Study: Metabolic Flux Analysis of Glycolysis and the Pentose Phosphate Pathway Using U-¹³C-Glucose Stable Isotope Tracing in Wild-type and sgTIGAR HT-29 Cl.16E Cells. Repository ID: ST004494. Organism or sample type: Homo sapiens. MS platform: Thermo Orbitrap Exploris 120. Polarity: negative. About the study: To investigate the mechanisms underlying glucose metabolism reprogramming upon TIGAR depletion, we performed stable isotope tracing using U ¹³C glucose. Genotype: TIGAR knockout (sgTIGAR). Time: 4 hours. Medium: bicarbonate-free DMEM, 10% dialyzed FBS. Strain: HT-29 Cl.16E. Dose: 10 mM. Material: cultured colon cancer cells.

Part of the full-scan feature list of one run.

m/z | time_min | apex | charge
873.5661 | 0.42 | 2.0e5 | -
239.1289 | 0.42 | 1.5e6 | -
802.5974 | 0.42 | 1.3e6 | -
248.9733 | 0.42 | 1.2e6 | -
135.0452 | 0.42 | 9.0e5 | -
716.5243 | 0.42 | 6.8e5 | -
743.5428 | 0.42 | 6.2e5 | -
777.5482 | 0.42 | 5.7e5 | 1
234.9838 | 0.42 | 5.3e5 | -
688.4929 | 0.42 | 5.0e5 | 1
712.4923 | 0.42 | 4.3e5 | -
211.1703 | 0.42 | 3.2e5 | -
150.0019 | 0.42 | 2.7e5 | -
87.9520 | 0.42 | 2.5e5 | -
926.6103 | 0.42 | 2.2e5 | -
772.5635 | 0.42 | 2.2e5 | -
169.0871 | 0.42 | 1.9e5 | -
807.5867 | 0.42 | 1.9e5 | -
299.2592 | 0.43 | 1.8e6 | -
144.0455 | 0.43 | 1.1e6 | -
736.5138 | 0.43 | 9.8e5 | 1
766.5400 | 0.43 | 9.7e5 | -
295.2279 | 0.43 | 7.9e5 | -
765.5485 | 0.43 | 7.7e5 | -
686.4766 | 0.43 | 6.6e5 | -
151.0401 | 0.43 | 6.5e5 | -
740.5237 | 0.43 | 6.0e5 | -
355.2505 | 0.43 | 5.9e5 | -
207.1390 | 0.43 | 5.9e5 | -
298.2469 | 0.43 | 5.9e5 | -
314.2160 | 0.43 | 5.3e5 | -
285.2436 | 0.43 | 4.8e5 | -
362.2913 | 0.43 | 4.4e5 | -
698.5128 | 0.43 | 4.0e5 | -
317.2122 | 0.43 | 3.4e5 | -
760.5129 | 0.43 | 3.2e5 | -
87.6166 | 0.43 | 3.0e5 | -
794.5380 | 0.43 | 2.8e5 | -
197.0204 | 0.43 | 2.8e5 | -
350.2159 | 0.43 | 2.1e5 | -
362.2372 | 0.43 | 1.7e5 | -
168.9894 | 0.43 | 9.8e5 | -
224.0564 | 0.43 | 9.0e5 | -
255.1967 | 0.43 | 5.0e5 | -
273.1708 | 0.43 | 4.0e5 | -
537.3645 | 0.43 | 2.9e5 | -
326.2702 | 0.43 | 2.3e5 | -
341.1886 | 0.43 | 2.2e5 | -
726.5444 | 0.43 | 2.2e5 | -
554.2526 | 0.43 | 2.1e5 | -
863.5632 | 0.43 | 1.9e5 | -
209.2039 | 0.43 | 1.7e5 | -
776.5440 | 0.44 | 1.1e6 | -
87.8406 | 0.44 | 5.2e5 | -
765.5041 | 0.44 | 3.0e5 | -
285.1344 | 0.44 | 2.1e5 | -
847.5826 | 0.44 | 1.7e5 | -
287.1500 | 0.44 | 1.7e5 | -
121.0295 | 0.44 | 1.4e6 | -
734.4604 | 0.44 | 9.1e5 | 1
748.5501 | 0.44 | 4.2e5 | -
898.5787 | 0.44 | 3.6e5 | -
672.4975 | 0.44 | 3.2e5 | -
281.1735 | 0.44 | 2.7e5 | -
707.4335 | 0.44 | 2.4e5 | -
229.1809 | 0.44 | 2.1e5 | -
257.2122 | 0.44 | 2.0e5 | -
267.1966 | 0.44 | 1.9e5 | -
257.1394 | 0.44 | 1.9e5 | -
798.5865 | 0.44 | 1.9e5 | -
900.5945 | 0.44 | 1.8e5 | -
708.4459 | 0.45 | 1.1e6 | 1
197.1547 | 0.45 | 1.0e6 | -
413.2091 | 0.45 | 3.9e5 | -
872.5633 | 0.45 | 3.8e5 | -
410.2346 | 0.45 | 3.0e5 | -
325.1576 | 0.45 | 2.2e5 | -
695.1953 | 0.45 | 2.2e5 | -
632.3934 | 0.45 | 1.9e5 | -
311.2228 | 0.45 | 5.5e5 | -
477.3434 | 0.45 | 2.7e5 | -
745.5155 | 0.45 | 2.6e5 | -
351.1342 | 0.45 | 2.5e5 | -
694.4661 | 0.45 | 2.1e5 | -
283.1916 | 0.45 | 1.8e5 | -
225.0720 | 0.45 | 1.7e5 | -
706.4300 | 0.45 | 5.0e5 | -
167.0615 | 0.45 | 3.1e5 | -
224.1656 | 0.46 | 3.0e5 | -
299.1417 | 0.46 | 2.3e5 | -
114.0561 | 0.46 | 1.8e5 | -
230.9969 | 0.46 | 1.1e6 | -
277.1445 | 0.46 | 8.2e5 | 1
249.1496 | 0.46 | 6.0e5 | 1
313.2385 | 0.46 | 3.7e5 | -
354.1088 | 0.46 | 3.2e5 | -
680.4144 | 0.46 | 3.1e5 | -
84.9907 | 0.46 | 2.6e5 | -
656.3572 | 0.46 | 2.2e5 | -
265.1574 | 0.46 | 1.8e5 | -
